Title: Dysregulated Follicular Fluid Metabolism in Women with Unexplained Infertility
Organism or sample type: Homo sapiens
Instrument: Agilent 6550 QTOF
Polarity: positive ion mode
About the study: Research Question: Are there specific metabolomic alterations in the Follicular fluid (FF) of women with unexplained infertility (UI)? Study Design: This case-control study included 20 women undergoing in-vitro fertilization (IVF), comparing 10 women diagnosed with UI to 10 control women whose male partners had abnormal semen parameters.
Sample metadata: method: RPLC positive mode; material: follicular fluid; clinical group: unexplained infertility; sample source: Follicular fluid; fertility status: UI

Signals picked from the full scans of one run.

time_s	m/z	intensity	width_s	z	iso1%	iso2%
1081	216.0623	6.2e2	17	-	-	-
1081	278.9667	5.8e2	72	-	-	-
1081	241.1183	5.8e2	20	-	-	-
1081	216.0237	5.6e2	44	-	-	-
1081	188.9804	4.4e2	51	-	-	-
1081	135.9668	3.5e2	23	-	-	-
1085	157.9682	6.1e2	21	-	-	-
1085	282.2729	3.6e2	34	-	-	-
1089	100.0369	9.7e2	70	-	-	-
1089	174.0555	9.6e2	19	-	-	-
1089	214.0731	6.4e2	41	-	-	-
1089	223.0883	4.9e2	31	-	-	-
1089	135.0112	4.5e2	68	-	-	-
1089	368.3835	4.3e2	51	-	-	-
1089	622.0225	3.7e2	40	-	-	-
1089	301.9610	3.3e2	37	-	-	-
1091	245.0965	6.1e2	110	-	-	-
1091	129.9685	5.8e2	60	-	-	-
1091	170.9921	5.5e2	112	-	-	-
1091	345.0199	4.9e2	49	-	-	-
1091	146.0235	4.2e2	31	-	-	-
1091	249.9779	3.7e2	19	-	-	-
1095	190.0667	8.6e2	126	-	-	-
1095	165.0586	8.1e2	31	-	-	-
1095	164.9219	7.6e2	80	-	-	-
1095	171.1114	3.9e2	40	-	-	-
1095	312.3211	3.6e2	20	-	-	-
1099	143.0364	9.1e2	36	-	-	-
1099	201.0705	8.4e2	37	-	-	-
1099	190.9393	8.2e2	40	-	-	-
1099	239.9706	6.7e2	137	-	-	-
1099	207.1342	6.0e2	105	-	-	-
1099	167.0779	4.8e2	21	-	-	-
1099	223.1280	3.4e2	30	-	-	-
1101	140.0317	1.0e3	150	-	-	-
1101	267.0732	6.0e2	77	-	-	-
1101	198.0392	5.8e2	36	-	-	-
1101	383.3248	5.5e2	211	-	-	-
1101	180.9884	5.4e2	41	-	-	-
1101	134.0567	5.1e2	52	-	-	-
1101	297.2373	4.0e2	82	-	-	-
1101	358.8704	3.9e2	40	-	-	-
1101	149.9970	3.3e2	27	-	-	-
1105	112.0045	5.9e2	94	-	-	-
1105	215.0176	5.7e2	78	-	-	-
1105	186.0210	5.6e2	23	-	-	-
1105	131.1592	5.4e2	48	-	-	-
1105	250.0553	5.4e2	44	-	-	-
1105	320.9676	5.2e2	66	-	-	-
1105	169.0103	3.9e2	31	-	-	-
1105	230.0960	3.5e2	68	-	-	-
1108	142.0474	1.2e3	182	-	-	-
1108	192.9268	9.9e2	54	-	-	-
1108	259.0800	7.6e2	137	-	-	-
1108	155.0682	6.1e2	34	-	-	-
1108	242.8691	5.5e2	37	-	-	-
1108	101.9919	5.3e2	101	-	-	-
1108	225.0641	4.1e2	33	-	-	-
1108	164.0677	3.6e2	48	-	-	-
1112	114.0528	6.5e2	25	-	-	-
1112	169.1178	4.0e2	21	-	-	-
1112	518.4842	3.1e2	24	-	-	-
1116	100.5308	7.0e2	125	-	-	-
1116	207.0966	5.4e2	92	-	-	-
1119	216.0615	7.6e2	97	-	-	-
1119	259.0776	7.2e2	25	-	-	-
1119	195.0031	5.8e2	163	-	-	-
1119	164.0436	5.8e2	25	-	-	-
1119	243.1032	5.5e2	30	-	-	-
1119	237.0595	5.0e2	30	-	-	-
1119	102.9459	4.6e2	78	-	-	-
1119	304.9044	4.5e2	55	-	-	-
1119	235.1670	3.0e2	22	-	-	-
1122	138.0220	7.7e2	100	-	-	-
1122	262.9264	6.7e2	108	-	-	-
1122	111.0081	6.7e2	84	-	-	-
1122	101.0202	5.8e2	68	-	-	-
1122	133.0620	5.5e2	31	-	-	-
1122	238.0988	5.3e2	13	-	-	-
1122	297.2159	4.9e2	32	-	-	-
1122	214.0700	4.6e2	25	-	-	-
1122	244.8656	4.4e2	88	-	-	-
1122	234.0348	4.0e2	37	-	-	-
1122	293.2072	3.9e2	24	-	-	-
1122	172.1661	3.1e2	26	-	-	-
1125	110.5394	1.9e3	68	-	-	-
1125	251.0496	8.7e2	321	-	-	-
1125	159.0665	8.5e2	25	-	-	-
1125	203.0425	7.9e2	28	-	-	-
1125	181.0157	6.4e2	31	-	-	-
1125	204.8850	5.7e2	124	-	-	-
1125	129.0987	5.0e2	64	-	-	-
1125	275.9767	4.8e2	27	-	-	-
1125	362.8598	4.6e2	27	-	-	-
1125	313.2692	3.4e2	49	-	-	-
1125	136.0183	3.4e2	20	-	-	-
1130	119.5483	1.1e3	100	-	-	-
1130	100.0511	9.7e2	192	-	-	-
1130	186.9980	8.3e2	35	-	-	-
1130	150.0535	6.8e2	177	-	-	-
1130	185.0243	6.6e2	88	-	-	-
1130	208.9521	5.5e2	82	-	-	-
1130	116.1049	5.4e2	68	-	-	-
1130	117.9899	5.1e2	153	-	-	-
1130	194.8559	5.1e2	97	-	-	-
1130	208.9800	5.0e2	85	-	-	-
1130	142.0836	4.0e2	55	-	-	-
1130	318.9276	3.2e2	49	-	-	-
1133	300.9109	1.2e3	134	-	-	-
1133	302.9074	1.0e3	75	-	-	-
1133	231.0500	9.0e2	116	-	-	-
1133	256.9686	6.1e2	51	-	-	-
1133	254.8948	5.7e2	147	-	-	-
1133	175.1088	5.3e2	58	-	-	-
1133	301.9616	4.8e2	105	-	-	-
1133	136.9283	4.5e2	105	-	-	-
1133	188.0859	4.5e2	39	-	-	-
1133	339.3396	3.9e2	55	-	-	-
1133	358.9493	3.4e2	21	-	-	-
1136	173.1265	7.3e2	158	-	-	-
1136	171.0578	7.1e2	106	-	-	-
1136	235.0703	6.7e2	170	-	-	-
1136	241.9520	5.3e2	155	-	-	-
1136	317.9639	5.0e2	51	-	-	-
1136	236.0682	4.8e2	38	-	-	-
1136	197.1145	4.8e2	56	-	-	-
1136	362.6944	4.3e2	18	-	-	-
1136	179.1390	4.2e2	41	-	-	-
1136	122.0946	3.4e2	35	-	-	-
1139	180.0178	1.0e3	163	-	-	-
1139	146.0614	8.2e2	25	-	-	-
1139	144.9793	7.2e2	21	-	-	-
1139	129.0660	6.3e2	105	-	-	-
1139	155.0680	4.9e2	24	-	-	-
1139	145.0327	4.6e2	27	-	-	-
1142	232.0369	1.2e3	139	-	-	-
1142	131.0121	8.6e2	123	-	-	-
1142	194.0077	6.6e2	61	-	-	-
1142	116.9708	4.8e2	20	-	-	-
1142	135.0107	4.3e2	30	-	-	-
1142	302.9565	3.8e2	51	-	-	-
1142	163.1096	3.6e2	42	-	-	-
1147	167.0665	6.9e2	112	-	-	-
1147	102.0530	6.1e2	145	-	-	-
1147	300.8273	4.6e2	103	-	-	-
1147	225.0618	3.5e2	25	-	-	-
1151	169.0498	9.4e2	65	-	-	-
1151	188.0654	8.6e2	65	-	-	-
1151	154.0482	7.3e2	28	-	-	-
1151	135.9645	4.8e2	85	-	-	-
1151	255.1029	4.7e2	79	-	-	-
1151	284.9314	4.4e2	75	-	-	-
1151	138.9878	4.2e2	80	-	-	-
1151	297.9963	4.1e2	28	-	-	-
1151	123.0174	4.0e2	23	-	-	-
1151	304.9051	3.5e2	66	-	-	-
1153	215.0560	1.2e3	129	-	-	-
1153	174.0535	1.0e3	98	-	-	-
1153	144.0618	6.6e2	227	-	-	-
1153	155.0812	5.3e2	161	-	-	-
1153	302.8238	4.9e2	105	-	-	-
1153	281.0862	4.1e2	34	-	-	-
1153	521.5051	4.0e2	76	-	-	-
1153	186.0185	4.0e2	30	-	-	-
1153	189.1238	3.5e2	28	-	-	-
1153	127.1102	3.2e2	55	-	-	-
1157	229.0627	5.5e2	115	-	-	-
1157	208.9518	5.4e2	58	-	-	-
1157	166.0477	5.2e2	69	-	-	-
1157	360.8652	5.1e2	72	-	-	-
1157	225.1810	4.5e2	71	-	-	-
1157	161.0930	4.2e2	22	-	-	-
1157	332.2250	3.9e2	44	-	-	-
1161	286.9298	5.0e2	134	-	-	-
1161	108.5414	4.3e2	51	-	-	-
1161	146.0253	3.8e2	31	-	-	-
1161	210.0737	3.7e2	27	-	-	-
1163	201.0700	8.5e2	22	-	-	-
1163	128.5556	7.7e2	127	-	-	-
1163	358.8712	3.6e2	51	-	-	-
1167	125.0673	9.1e2	21	-	-	-
1167	161.0517	8.9e2	44	-	-	-
1167	128.5738	7.2e2	92	-	-	-
1167	238.0962	5.0e2	63	-	-	-
1167	255.2280	4.8e2	68	-	-	-
1167	143.9573	3.9e2	44	-	-	-
1167	205.0796	3.7e2	28	-	-	-
1171	134.0598	4.9e2	27	-	-	-
1171	231.0251	4.8e2	26	-	-	-
1171	326.9106	3.4e2	13	-	-	-
1171	227.1961	3.3e2	26	-	-	-
1173	259.0505	1.6e3	61	-	-	-
1173	199.0887	8.0e2	26	-	-	-
1173	133.0624	4.3e2	27	-	-	-
1173	476.6149	3.1e2	23	-	-	-
1176	153.0657	1.0e3	146	-	-	-
1176	229.0628	6.7e2	78	-	-	-
1176	169.0838	6.0e2	101	-	-	-
1176	101.0247	5.8e2	62	-	-	-
1176	345.0201	4.9e2	52	-	-	-
